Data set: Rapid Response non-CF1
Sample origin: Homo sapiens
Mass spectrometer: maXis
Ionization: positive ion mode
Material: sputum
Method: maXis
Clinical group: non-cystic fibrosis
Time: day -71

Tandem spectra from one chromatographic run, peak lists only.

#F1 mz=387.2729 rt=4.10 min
(385.1415,102)|(334.9820,82)|(277.0179,130)|(257.0981,80)|(257.0726,95)|(245.1069,118)|(230.1095,68)|(224.0765,68)|(223.1431,137)|(209.0771,107)|(207.2644,59)|(206.1363,387)|(205.1720,77)|(205.1320,999)|(205.0553,62)|(198.9500,87)|(195.1411,84)|(187.1466,68)|(179.1198,52)|(178.1170,77)|(174.9015,66)|(159.1120,80)|(148.0646,86)|(145.0660,96)|(123.1159,82)|(110.0673,107)|(96.0653,71)|(83.0590,120)

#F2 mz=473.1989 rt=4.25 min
(473.1991,999)|(436.1470,51)|(389.1627,60)|(371.9270,56)|(345.2209,60)|(338.9120,60)|(327.1444,52)|(301.1342,55)|(285.1798,57)|(278.9136,61)|(273.0060,57)|(259.1645,53)|(248.9122,56)|(239.0942,53)|(237.1035,50)|(217.1588,47)|(202.1112,47)|(193.0115,49)|(192.0766,66)|(149.0144,49)|(136.0757,63)|(134.9995,47)|(132.9930,45)|(130.0612,105)|(129.1062,57)|(101.0621,57)|(91.0511,65)|(84.0403,65)

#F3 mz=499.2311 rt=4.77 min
(430.1443,94)|(391.1851,89)|(385.1967,90)|(377.1592,96)|(363.7722,89)|(357.0736,127)|(348.8761,85)|(341.0821,109)|(334.1715,107)|(325.8587,87)|(314.8896,87)|(310.9372,87)|(269.1899,89)|(263.9258,92)|(262.1783,123)|(262.1147,203)|(261.1091,999)|(261.0401,87)|(259.0078,83)|(234.1134,96)|(229.1247,89)|(203.1045,98)|(173.1394,94)|(135.0851,110)|(132.1644,127)|(116.1000,114)|(111.8430,83)|(91.0512,107)

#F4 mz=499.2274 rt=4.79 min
(496.1813,66)|(439.1204,84)|(406.1396,78)|(397.9686,101)|(397.8219,67)|(379.2195,63)|(355.1341,92)|(310.9827,93)|(307.1142,76)|(274.9803,125)|(263.1126,63)|(262.1131,223)|(261.1082,999)|(260.9886,81)|(259.1038,66)|(226.9274,70)|(226.0538,66)|(225.0656,113)|(213.0045,93)|(212.9581,75)|(211.0652,79)|(184.0163,67)|(181.0941,64)|(177.0851,61)|(160.0375,72)|(153.0452,61)|(135.0018,92)|(93.9129,69)

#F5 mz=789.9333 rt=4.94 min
(752.3974,77)|(751.4841,74)|(751.3940,96)|(682.3511,89)|(669.3694,114)|(668.3626,91)|(655.3651,115)|(651.3436,96)|(650.5294,77)|(606.5749,79)|(555.3035,83)|(551.0709,75)|(492.7913,89)|(487.2419,90)|(486.2345,154)|(459.2420,78)|(458.2426,158)|(449.7439,87)|(424.2404,86)|(374.1628,74)|(373.1433,99)|(366.1078,80)|(335.1535,78)|(309.1592,80)|(230.1582,268)|(229.1541,999)|(183.1444,74)|(116.0723,97)

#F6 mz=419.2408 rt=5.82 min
(419.2378,999)|(400.1568,91)|(364.2083,91)|(357.1450,110)|(356.1577,87)|(341.1812,78)|(334.9969,97)|(325.1880,80)|(313.2093,91)|(304.1257,97)|(302.9758,111)|(300.9550,76)|(285.1296,91)|(267.0741,104)|(244.2675,98)|(222.1852,84)|(221.1759,85)|(217.0622,72)|(213.9137,126)|(192.1674,76)|(160.0010,84)|(150.0670,102)|(135.0019,98)|(134.0888,93)|(134.0543,134)|(123.0819,139)|(121.0941,89)|(107.0414,110)

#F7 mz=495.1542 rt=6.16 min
(438.1970,142)|(437.1935,999)|(413.0318,83)|(400.4358,65)|(324.2500,103)|(323.2449,72)|(311.2609,159)|(303.1112,73)|(268.8316,75)|(251.0579,82)|(227.0326,98)|(225.0750,82)|(205.1212,71)|(199.0037,68)|(184.0668,78)|(173.0194,64)|(167.9865,72)|(161.0086,71)|(158.9996,73)|(143.0013,87)|(136.9586,72)|(125.0972,82)|(124.9940,97)|(124.9372,71)|(115.0168,65)|(104.1085,88)|(98.9728,90)|(95.0822,82)

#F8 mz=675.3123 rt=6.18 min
(491.2879,69)|(439.1937,83)|(438.1971,224)|(437.1948,999)|(428.2585,58)|(425.1706,56)|(418.8451,56)|(382.1561,59)|(347.2076,55)|(314.1496,72)|(307.1076,69)|(287.2182,62)|(274.0947,61)|(259.2577,53)|(258.2473,53)|(257.1240,73)|(226.1587,64)|(186.1150,55)|(184.0730,156)|(169.1323,67)|(156.0678,60)|(135.0020,62)|(127.0883,57)|(127.0435,63)|(126.0952,65)|(118.0856,58)|(109.0998,55)|(86.0939,56)

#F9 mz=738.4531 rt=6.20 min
(734.5732,55)|(482.7852,47)|(477.1152,41)|(438.1958,332)|(437.2702,51)|(437.1929,999)|(435.5120,60)|(428.2372,47)|(427.0287,61)|(401.4659,42)|(371.9422,49)|(351.6997,41)|(324.2708,41)|(324.2429,66)|(323.2436,195)|(322.2550,51)|(300.9859,42)|(296.2079,41)|(264.1646,41)|(242.8775,50)|(197.0423,46)|(185.0723,75)|(184.0722,390)|(171.1155,45)|(147.0143,41)|(137.0746,40)|(134.9995,41)|(86.0218,45)

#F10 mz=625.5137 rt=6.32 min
(591.1929,107)|(501.1998,129)|(473.2373,105)|(464.3091,107)|(463.3179,107)|(460.8224,120)|(454.0582,116)|(437.2646,127)|(437.1829,193)|(426.8852,133)|(363.2786,105)|(362.2671,122)|(326.1315,107)|(325.2541,180)|(324.2485,999)|(298.9720,114)|(288.2362,107)|(277.1802,120)|(248.0820,146)|(234.2077,122)|(212.2626,129)|(187.1441,114)|(160.0664,125)|(159.0795,131)|(155.0041,140)|(154.9249,129)|(135.1197,105)|(131.0811,114)

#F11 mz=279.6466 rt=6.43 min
(258.0299,549)|(241.1058,533)|(240.0966,699)|(239.9343,450)|(233.1338,441)|(226.0121,682)|(219.1673,450)|(205.0953,483)|(203.0649,491)|(198.9810,500)|(192.9715,724)|(191.0984,541)|(184.0725,999)|(180.9550,533)|(178.0760,508)|(173.0087,541)|(171.0381,441)|(167.0379,608)|(166.0617,450)|(148.0406,516)|(139.0331,566)|(136.9328,999)|(124.9959,591)|(121.0176,541)|(118.9902,599)|(116.0872,524)|(105.0700,475)|(86.0957,583)

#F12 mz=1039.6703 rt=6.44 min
(907.4869,91)|(869.0274,91)|(849.1191,126)|(844.3181,118)|(823.2643,104)|(757.6050,94)|(736.3896,91)|(710.2636,96)|(703.3827,102)|(701.8757,102)|(612.3705,131)|(567.3276,120)|(554.3047,98)|(547.2974,91)|(543.3199,192)|(542.3184,440)|(521.3421,318)|(520.3413,999)|(507.9223,128)|(502.3377,150)|(486.2512,109)|(483.2379,215)|(363.2910,102)|(301.0897,139)|(184.0724,383)|(150.0135,122)|(146.9783,115)|(104.1023,126)

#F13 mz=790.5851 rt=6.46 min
(788.3483,256)|(670.2726,154)|(605.5455,294)|(604.3002,184)|(603.5311,149)|(602.5333,168)|(542.3136,275)|(407.2896,149)|(397.0889,209)|(367.2572,190)|(301.1711,173)|(291.2477,168)|(284.1302,154)|(233.1773,339)|(217.1033,190)|(209.1290,160)|(186.0796,151)|(185.0694,151)|(184.0999,160)|(184.0711,999)|(175.1314,305)|(173.0923,154)|(151.0402,184)|(146.9782,162)|(117.0878,311)|(104.1125,187)|(99.0795,165)|(86.0901,146)

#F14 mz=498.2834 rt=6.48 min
(457.2292,175)|(439.2496,131)|(439.1663,135)|(377.2556,131)|(359.2518,131)|(356.2627,147)|(337.2674,196)|(320.2030,140)|(314.2687,240)|(313.2749,999)|(306.1744,152)|(287.2314,173)|(272.2053,121)|(263.2351,131)|(239.2398,182)|(224.0231,135)|(196.2118,145)|(183.8896,154)|(182.9903,121)|(151.1111,140)|(136.9304,135)|(131.1039,128)|(129.0474,154)|(117.1240,138)|(110.0236,154)|(109.0956,121)|(104.1042,138)|(83.0844,140)

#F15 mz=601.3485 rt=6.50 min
(326.1673,23)|(325.1645,50)|(324.2524,104)|(324.1627,210)|(323.1595,999)

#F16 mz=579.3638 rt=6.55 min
(540.2699,51)|(525.2939,66)|(503.1912,63)|(486.7158,66)|(337.2711,51)|(323.1479,62)|(304.1361,54)|(302.1797,324)|(301.9491,60)|(301.1773,999)|(299.3433,51)|(299.1783,53)|(297.9623,67)|(297.1565,56)|(290.3121,70)|(288.0911,54)|(283.2664,54)|(283.1259,66)|(265.2480,110)|(251.1630,56)|(242.8962,58)|(216.9803,79)|(160.9201,70)|(158.0582,57)|(149.1334,64)|(149.0533,52)|(148.8228,60)|(109.0769,60)

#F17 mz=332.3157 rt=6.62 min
(332.3174,573)|(314.3043,135)|(295.0357,97)|(286.2956,121)|(285.2986,256)|(284.2924,999)|(266.0712,177)|(229.2090,162)|(215.9186,112)|(209.9404,103)|(208.1240,135)|(173.0923,117)|(159.0745,130)|(149.0664,130)|(145.0446,121)|(143.0880,110)|(141.0740,88)|(135.0689,126)|(135.0019,90)|(118.0854,236)|(105.0333,137)|(104.0699,144)|(99.0775,108)|(99.0399,121)|(95.0826,159)|(91.0536,119)|(88.0717,393)|(86.0587,159)

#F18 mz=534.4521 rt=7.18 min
(478.3185,59)|(477.2496,56)|(473.3060,56)|(405.1344,56)|(365.1266,55)|(362.1509,95)|(360.0846,72)|(343.2180,66)|(340.2965,72)|(318.1713,60)|(293.1750,117)|(283.1055,67)|(244.2909,67)|(243.2847,222)|(242.2849,999)|(237.1156,60)|(234.1497,69)|(223.0985,55)|(214.0995,58)|(199.0368,58)|(184.0695,141)|(181.1608,68)|(177.0824,58)|(157.1023,75)|(140.0627,54)|(138.0561,60)|(132.9860,67)|(80.0609,93)

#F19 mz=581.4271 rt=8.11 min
(518.5135,142)|(395.3542,161)|(374.1884,114)|(321.2002,118)|(312.2599,128)|(306.1499,116)|(304.2162,108)|(303.2068,114)|(302.2109,999)|(300.2911,126)|(282.1498,124)|(264.2621,181)|(245.1038,108)|(244.0499,126)|(235.1638,126)|(235.0937,114)|(224.1360,122)|(185.0775,116)|(184.0728,144)|(177.0930,144)|(176.1393,118)|(168.0041,130)|(163.0782,130)|(155.0139,114)|(133.0892,114)|(129.0475,110)|(117.0874,108)|(106.0462,118)

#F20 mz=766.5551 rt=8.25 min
(762.5875,75)|(756.5564,121)|(697.4587,81)|(691.1732,62)|(627.6748,67)|(627.5323,75)|(625.5052,59)|(579.5367,105)|(578.5200,170)|(577.5195,198)|(576.5093,66)|(575.5021,61)|(563.5366,102)|(496.3338,69)|(495.4334,75)|(421.2117,65)|(341.3049,71)|(265.2612,68)|(239.2327,102)|(186.0766,120)|(185.0755,212)|(184.1035,135)|(184.0718,999)|(173.1185,63)|(166.0594,63)|(164.0111,64)|(146.9806,98)|(105.0741,59)

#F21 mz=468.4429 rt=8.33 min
(468.4399,287)|(387.3618,130)|(368.3531,999)|(342.3027,122)|(340.0409,130)|(331.2496,124)|(328.3976,145)|(328.3195,155)|(312.2964,303)|(311.2935,415)|(267.0551,140)|(263.1356,116)|(242.2465,116)|(240.0332,128)|(236.1684,130)|(227.2514,120)|(220.1276,132)|(217.1974,159)|(214.0798,124)|(209.0862,124)|(188.0546,120)|(163.1447,124)|(140.0660,155)|(102.0899,376)|(97.0997,138)|(95.0822,120)|(85.0604,138)|(72.0121,136)

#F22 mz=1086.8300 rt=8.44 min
(1083.6232,104)|(1004.9835,85)|(938.5396,76)|(932.4293,76)|(893.5104,95)|(863.7202,98)|(821.0810,76)|(818.5596,89)|(814.5266,89)|(784.5630,83)|(783.5972,129)|(782.5674,142)|(758.5543,229)|(757.6760,89)|(757.5519,412)|(756.5505,999)|(754.5305,93)|(742.5599,112)|(731.3813,85)|(697.4734,98)|(696.3567,97)|(644.2877,87)|(613.4038,85)|(601.5571,93)|(600.5823,114)|(573.5019,87)|(427.2919,129)|(86.0901,87)

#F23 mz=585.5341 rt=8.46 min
(468.2349,71)|(454.2197,71)|(442.2592,78)|(342.1002,74)|(320.1588,67)|(306.9997,87)|(305.2621,380)|(304.2618,999)|(303.2467,67)|(285.1132,67)|(282.3240,87)|(275.1324,74)|(266.8958,70)|(264.2427,75)|(254.1397,110)|(236.0919,89)|(198.0821,65)|(197.8528,73)|(195.1248,67)|(181.0810,82)|(178.0974,77)|(167.0293,73)|(134.0383,73)|(133.0987,65)|(131.8745,69)|(127.0704,77)|(108.0889,71)|(104.1066,70)

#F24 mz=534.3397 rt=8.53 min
(534.3387,999)|(479.2869,87)|(478.2704,203)|(423.2147,149)|(422.2151,330)|(366.1625,103)|(349.6790,79)|(347.3373,95)|(335.2156,88)|(299.2405,76)|(267.1166,76)|(260.0650,71)|(250.1090,69)|(248.1041,88)|(237.1590,76)|(223.0930,101)|(222.1033,145)|(218.1210,71)|(206.1159,69)|(205.1411,76)|(203.1019,79)|(201.0447,70)|(189.1566,74)|(180.1219,74)|(177.1700,75)|(140.0724,70)|(108.1303,99)|(104.1037,84)

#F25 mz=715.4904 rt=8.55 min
(713.3666,94)|(655.4723,107)|(653.4330,109)|(575.4965,204)|(421.2407,130)|(403.2528,105)|(399.2510,102)|(381.2899,104)|(355.1421,94)|(349.2255,98)|(343.2040,124)|(323.1910,207)|(308.1082,98)|(306.1399,122)|(263.1999,96)|(257.0985,96)|(241.1430,122)|(239.2343,131)|(235.1977,111)|(225.0778,111)|(209.0573,109)|(184.0729,999)|(177.1700,100)|(144.0748,142)|(143.9884,102)|(140.1148,109)|(138.0587,102)|(86.0920,124)

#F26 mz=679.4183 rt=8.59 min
(679.4184,999)|(667.0145,22)|(564.3139,19)|(552.3287,21)|(547.3165,24)|(535.8900,20)|(528.3121,27)|(495.2676,42)|(490.2443,20)|(474.2416,21)|(434.1879,27)|(393.1972,22)|(388.2583,22)|(360.2363,20)|(336.1892,24)|(324.1876,41)|(323.1850,48)|(307.9653,19)|(269.1321,28)|(268.1259,41)|(267.1243,37)|(220.1692,22)|(219.1688,20)|(207.1229,20)|(184.0733,125)|(138.0512,41)|(111.1149,18)|(102.0680,28)

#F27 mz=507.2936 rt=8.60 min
(507.2976,694)|(504.3317,156)|(335.2752,210)|(335.1556,331)|(334.1428,146)|(295.1488,144)|(283.1627,149)|(275.1255,137)|(253.1424,213)|(239.0939,137)|(223.1507,163)|(198.0829,281)|(197.0808,999)|(180.0732,224)|(179.0689,831)|(175.0964,149)|(163.1065,156)|(163.0836,154)|(154.8905,154)|(152.0780,128)|(151.0733,385)|(149.0607,144)|(138.0915,161)|(137.0935,132)|(134.0682,139)|(133.0613,257)|(107.0868,142)|(91.0513,182)

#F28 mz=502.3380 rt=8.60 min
(295.1522,117)|(289.1552,88)|(239.0911,140)|(239.0578,97)|(238.1397,86)|(236.1652,96)|(236.1287,263)|(208.1356,90)|(198.0834,168)|(197.0802,999)|(182.1284,131)|(182.0855,91)|(181.1211,121)|(181.0855,107)|(179.0703,970)|(175.0728,131)|(171.1158,84)|(165.0894,177)|(161.0591,144)|(151.1039,118)|(151.0739,534)|(136.1341,88)|(135.0791,164)|(133.0629,277)|(120.8887,84)|(113.0553,106)|(105.0698,97)|(69.0372,113)

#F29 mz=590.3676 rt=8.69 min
(590.3633,999)|(588.4362,266)|(588.3515,141)|(534.3076,165)|(530.3452,290)|(512.3520,148)|(478.2492,338)|(453.3258,148)|(418.2169,152)|(380.3238,150)|(341.2143,145)|(339.1868,150)|(281.1553,143)|(280.1488,215)|(265.1043,159)|(262.1424,496)|(240.0993,192)|(235.1488,168)|(234.1451,342)|(232.1406,141)|(232.0619,154)|(223.0970,565)|(216.1009,273)|(205.0880,344)|(188.1435,141)|(184.1000,148)|(184.0703,188)|(181.0915,145)

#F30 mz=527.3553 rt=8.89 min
(354.2731,113)|(243.0852,126)|(240.1197,336)|(233.1654,115)|(229.0795,128)|(228.1538,158)|(226.0760,418)|(225.0740,999)|(211.0606,280)|(209.0743,117)|(207.0627,446)|(201.0754,113)|(197.0803,321)|(193.0502,204)|(192.9287,147)|(189.0907,106)|(181.0459,111)|(179.0688,522)|(165.0567,221)|(165.0363,121)|(161.1673,102)|(161.0591,206)|(151.0747,180)|(136.0641,121)|(133.0620,165)|(127.0142,100)|(119.0487,102)|(105.0679,106)

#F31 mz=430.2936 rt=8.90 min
(430.2945,999)|(428.3078,136)|(319.1844,176)|(319.1633,283)|(318.1658,272)|(295.0291,105)|(270.1204,140)|(260.0104,116)|(237.1405,156)|(224.0143,134)|(202.1143,99)|(195.0600,204)|(185.0182,138)|(181.0801,116)|(172.9879,105)|(171.1339,130)|(167.0678,127)|(166.1236,99)|(165.0875,103)|(156.9930,156)|(153.0552,151)|(149.1116,127)|(149.0607,112)|(139.0719,127)|(134.0889,112)|(123.0754,167)|(121.0660,127)|(102.0498,125)

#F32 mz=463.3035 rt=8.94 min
(463.3041,999)|(461.3482,54)|(448.2323,46)|(403.7882,60)|(364.1748,77)|(353.2082,53)|(353.1783,62)|(352.2450,67)|(352.1841,165)|(351.1786,398)|(347.2967,54)|(335.1393,50)|(333.1783,119)|(323.3271,57)|(299.2406,43)|(251.1665,46)|(239.0640,48)|(239.0425,66)|(238.9718,60)|(233.1536,63)|(225.0770,57)|(201.0533,43)|(183.0568,85)|(181.0436,60)|(168.0638,73)|(151.0112,81)|(139.0650,97)|(89.0592,153)

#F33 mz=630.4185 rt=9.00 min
(572.3872,193)|(521.2816,76)|(520.2873,71)|(464.2985,67)|(463.3028,74)|(463.2309,80)|(461.2787,68)|(423.2373,66)|(381.2220,70)|(375.1750,73)|(348.1484,96)|(347.4256,65)|(309.1501,269)|(308.1454,300)|(290.1407,152)|(280.1514,125)|(270.1044,89)|(269.1017,999)|(252.0969,107)|(251.0898,782)|(233.0798,252)|(223.0991,101)|(215.0649,97)|(205.0870,211)|(189.0932,92)|(187.0781,133)|(85.0254,71)|(81.0655,80)

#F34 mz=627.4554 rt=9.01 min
(463.3061,129)|(421.2514,338)|(383.2800,125)|(311.1140,140)|(309.1478,248)|(308.1502,553)|(307.1663,141)|(298.1371,132)|(284.1333,123)|(280.1497,241)|(272.1231,156)|(270.0981,145)|(269.1014,841)|(251.0916,999)|(245.1505,123)|(236.1311,127)|(233.0823,211)|(216.1334,220)|(210.0036,121)|(207.1042,250)|(205.0881,332)|(204.0857,134)|(190.1664,132)|(190.1308,125)|(187.0790,121)|(146.1382,125)|(109.0934,127)|(45.8996,134)

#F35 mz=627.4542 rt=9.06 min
(569.2637,142)|(475.3675,145)|(463.3047,185)|(460.2596,165)|(430.2764,153)|(421.2639,167)|(309.1427,346)|(308.1499,999)|(306.1333,212)|(290.1415,289)|(288.1188,301)|(280.1579,157)|(278.1482,138)|(269.1025,968)|(266.1330,153)|(262.1408,326)|(251.0896,995)|(234.1459,401)|(234.0874,181)|(223.0926,267)|(218.1607,146)|(216.1367,299)|(215.0706,140)|(207.1474,157)|(205.0846,191)|(192.0684,163)|(163.0839,142)|(118.0812,149)

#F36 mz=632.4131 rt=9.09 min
(632.4128,999)|(576.3473,142)|(572.3999,225)|(571.3663,143)|(552.3872,112)|(545.2250,104)|(520.2805,178)|(464.2210,104)|(463.2303,138)|(461.2717,104)|(460.2635,147)|(459.2575,143)|(428.8629,104)|(403.2156,149)|(311.1115,137)|(269.1442,105)|(269.1029,353)|(252.0963,105)|(251.0908,555)|(233.0800,199)|(223.0914,171)|(218.1442,105)|(217.1208,102)|(207.1103,102)|(205.0858,124)|(169.1166,104)|(157.1249,118)|(145.0972,107)

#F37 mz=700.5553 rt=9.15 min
(689.6166,57)|(620.4295,57)|(562.5342,57)|(462.2743,57)|(450.3973,53)|(445.1184,51)|(390.2553,56)|(389.2569,63)|(358.3556,57)|(355.0756,115)|(343.1327,51)|(339.3441,53)|(339.2901,152)|(295.1210,58)|(281.1025,57)|(263.0835,55)|(253.0599,51)|(251.0873,54)|(223.0679,69)|(219.0318,51)|(217.0798,54)|(184.0722,999)|(179.1785,52)|(177.1149,56)|(158.1282,63)|(97.0303,56)|(89.0542,89)|(69.0371,62)

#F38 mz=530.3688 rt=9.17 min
(281.1411,104)|(269.1434,115)|(264.1303,96)|(255.1198,110)|(235.0590,209)|(226.0780,145)|(225.0742,121)|(213.0759,999)|(212.1296,94)|(207.0672,294)|(193.0709,102)|(193.0455,399)|(189.0535,97)|(185.0796,187)|(181.1238,104)|(181.0482,207)|(169.0858,96)|(167.0910,140)|(167.0667,358)|(165.0527,147)|(161.0616,139)|(149.0593,104)|(139.0743,185)|(137.0772,109)|(125.0594,104)|(123.0446,109)|(107.0889,105)|(99.1232,104)

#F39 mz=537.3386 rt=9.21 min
(537.3383,999)|(522.5289,257)|(477.3161,222)|(311.2986,147)|(302.2966,133)|(299.2979,143)|(296.1501,298)|(268.1474,151)|(254.1374,174)|(250.1413,158)|(236.1281,798)|(215.0900,147)|(213.0746,315)|(211.0596,170)|(208.1328,224)|(204.1352,213)|(193.0441,251)|(191.1104,133)|(190.1191,151)|(184.8371,131)|(166.0517,130)|(157.0254,126)|(153.0552,201)|(149.0922,130)|(149.0595,139)|(145.0997,122)|(138.0610,147)|(137.0608,160)

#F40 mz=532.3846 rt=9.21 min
(325.2025,136)|(285.1367,269)|(269.1373,307)|(253.1391,145)|(253.0822,149)|(237.1467,140)|(233.0745,129)|(229.0760,314)|(223.1347,129)|(215.0842,138)|(214.0805,136)|(213.0759,999)|(211.0614,335)|(195.0677,565)|(193.0518,321)|(189.0526,151)|(174.1218,131)|(168.0714,183)|(167.1371,203)|(167.0674,237)|(165.0521,138)|(151.0403,335)|(149.0605,138)|(147.0458,133)|(139.0745,140)|(137.0553,129)|(135.0759,151)|(135.0389,149)

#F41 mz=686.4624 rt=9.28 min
(501.2494,157)|(447.1934,110)|(446.1931,319)|(445.1859,800)|(415.1654,79)|(366.2256,82)|(337.1324,79)|(336.1872,79)|(335.2408,72)|(335.1842,170)|(297.1411,158)|(280.1291,113)|(279.1234,999)|(278.0679,69)|(245.0679,76)|(238.2683,69)|(220.1786,110)|(219.1733,273)|(203.8389,74)|(184.0720,413)|(183.9867,84)|(149.0553,199)|(133.0825,128)|(124.9970,81)|(115.0738,73)|(111.0791,84)|(107.0435,67)|(79.0645,94)

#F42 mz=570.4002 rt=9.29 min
(444.2927,110)|(353.2563,135)|(327.1878,110)|(312.3375,119)|(309.1591,116)|(298.2781,116)|(292.1533,169)|(270.1399,112)|(270.1031,123)|(269.1023,216)|(253.0987,129)|(252.0948,396)|(251.0919,999)|(241.0996,121)|(233.0775,330)|(226.1017,116)|(223.0968,226)|(219.1555,110)|(205.0812,127)|(195.1190,118)|(194.1262,131)|(177.0920,201)|(157.1000,116)|(150.0646,136)|(133.0838,135)|(105.0721,133)|(101.0709,131)|(89.0541,129)

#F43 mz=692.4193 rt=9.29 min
(692.4165,381)|(690.4471,134)|(568.4291,134)|(551.5234,117)|(490.3231,117)|(489.3683,113)|(420.2943,117)|(339.1941,117)|(311.2862,111)|(304.1916,109)|(281.1502,153)|(279.1297,117)|(247.2186,109)|(235.1183,142)|(233.1685,111)|(231.1845,111)|(227.1042,119)|(210.8256,130)|(203.1244,130)|(184.0724,999)|(134.0704,128)|(125.0037,113)|(117.0896,111)|(111.1126,170)|(103.0342,136)|(89.0555,119)|(86.0935,134)|(81.9486,142)

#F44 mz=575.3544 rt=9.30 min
(575.3531,999)|(573.4251,169)|(572.2692,114)|(516.3409,90)|(515.3372,150)|(509.1187,93)|(466.2445,102)|(465.2364,96)|(463.2259,348)|(407.7675,85)|(403.2057,166)|(384.3152,85)|(348.1448,101)|(292.0872,86)|(251.1187,94)|(251.0869,156)|(233.0781,142)|(227.1190,94)|(223.0943,107)|(218.9523,117)|(213.0712,122)|(205.0791,143)|(197.0898,88)|(175.1329,119)|(171.0271,90)|(144.9966,98)|(127.0701,85)|(121.0918,90)

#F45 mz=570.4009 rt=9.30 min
(465.2621,76)|(460.2664,128)|(458.2525,76)|(308.1412,149)|(292.1598,98)|(290.1376,98)|(270.1043,81)|(269.1408,76)|(269.1019,266)|(264.1685,102)|(253.2527,86)|(252.0954,135)|(251.0911,999)|(233.0841,310)|(223.0945,237)|(207.0956,96)|(205.0841,761)|(189.0904,145)|(177.0888,115)|(161.0969,90)|(159.0780,76)|(148.0598,83)|(145.0804,86)|(133.0640,94)|(126.0102,81)|(123.1149,76)|(117.0529,89)|(97.0734,100)

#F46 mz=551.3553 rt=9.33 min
(551.3513,695)|(549.3392,999)|(528.4285,149)|(494.2881,142)|(491.3414,194)|(490.3670,144)|(480.3471,158)|(440.2313,220)|(439.2350,331)|(437.2178,224)|(377.3947,231)|(355.2542,144)|(321.1370,140)|(296.3210,158)|(264.2638,245)|(252.0977,162)|(251.0947,594)|(250.1406,295)|(225.0741,439)|(223.0913,213)|(207.0614,210)|(205.0839,242)|(195.0940,144)|(187.0841,140)|(185.0797,567)|(181.0808,169)|(180.0684,151)|(110.9095,165)

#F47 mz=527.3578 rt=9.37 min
(524.8796,122)|(250.1057,122)|(226.0738,294)|(225.0747,999)|(222.8020,116)|(211.1058,111)|(208.0668,120)|(207.0655,519)|(203.1754,103)|(197.0776,219)|(195.1024,124)|(193.0504,201)|(191.0641,107)|(189.0543,191)|(185.0892,120)|(180.0711,212)|(179.9404,133)|(179.0669,264)|(173.1290,101)|(165.0977,144)|(165.0543,105)|(163.0759,105)|(162.0570,120)|(161.0578,420)|(151.0733,371)|(145.0662,120)|(133.0663,129)|(109.0956,124)

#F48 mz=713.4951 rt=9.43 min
(709.5403,183)|(706.5438,150)|(694.7261,143)|(654.4541,289)|(632.3898,158)|(482.3103,185)|(409.2382,223)|(408.2402,327)|(380.2422,139)|(372.2244,158)|(369.1949,148)|(353.2897,139)|(353.1877,200)|(352.1761,306)|(349.1722,230)|(334.1659,443)|(306.1797,196)|(304.1534,162)|(291.1696,143)|(288.1558,379)|(211.0970,166)|(186.0775,179)|(185.0712,145)|(184.0724,999)|(176.1341,137)|(146.9798,190)|(129.9433,145)|(108.0846,139)

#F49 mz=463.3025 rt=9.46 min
(463.3034,999)|(460.3224,96)|(444.3842,45)|(419.2307,64)|(407.2556,60)|(387.1102,73)|(354.4186,62)|(352.1829,67)|(351.1758,530)|(335.2293,75)|(334.8691,120)|(290.1119,69)|(288.9720,124)|(282.2732,94)|(260.2022,64)|(239.1432,112)|(239.0577,103)|(175.1433,107)|(172.0658,75)|(157.0599,105)|(157.0433,103)|(142.0562,114)|(141.0541,137)|(135.1126,88)|(133.0662,92)|(124.0784,73)

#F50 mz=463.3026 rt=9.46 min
(463.3021,999)|(461.3896,42)|(461.3000,59)|(460.3247,73)|(442.2163,60)|(437.2351,38)|(413.8270,47)|(355.4036,61)|(353.1923,53)|(352.1828,99)|(351.1778,409)|(328.1445,70)|(327.1011,51)|(294.3256,59)|(203.1014,56)|(191.1792,43)|(189.1206,58)|(186.9019,86)|(185.1640,59)|(183.0655,78)|(182.0562,140)|(181.0511,122)|(154.1266,59)|(153.0476,44)|(137.0513,62)|(121.0612,58)|(117.0895,66)|(109.0560,50)

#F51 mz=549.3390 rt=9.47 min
(549.3392,602)|(547.3754,333)|(546.3763,281)|(491.3347,124)|(489.3153,431)|(439.2261,129)|(437.2166,131)|(377.1959,212)|(319.1862,124)|(282.1389,157)|(243.0881,168)|(237.0697,140)|(225.0752,508)|(223.0946,183)|(209.0803,147)|(208.0732,188)|(207.0663,193)|(189.0475,147)|(186.0865,240)|(185.0799,999)|(183.0651,278)|(167.0671,366)|(165.0540,124)|(163.0737,204)|(139.0772,343)|(123.1149,129)|(121.0633,188)|(80.0556,157)
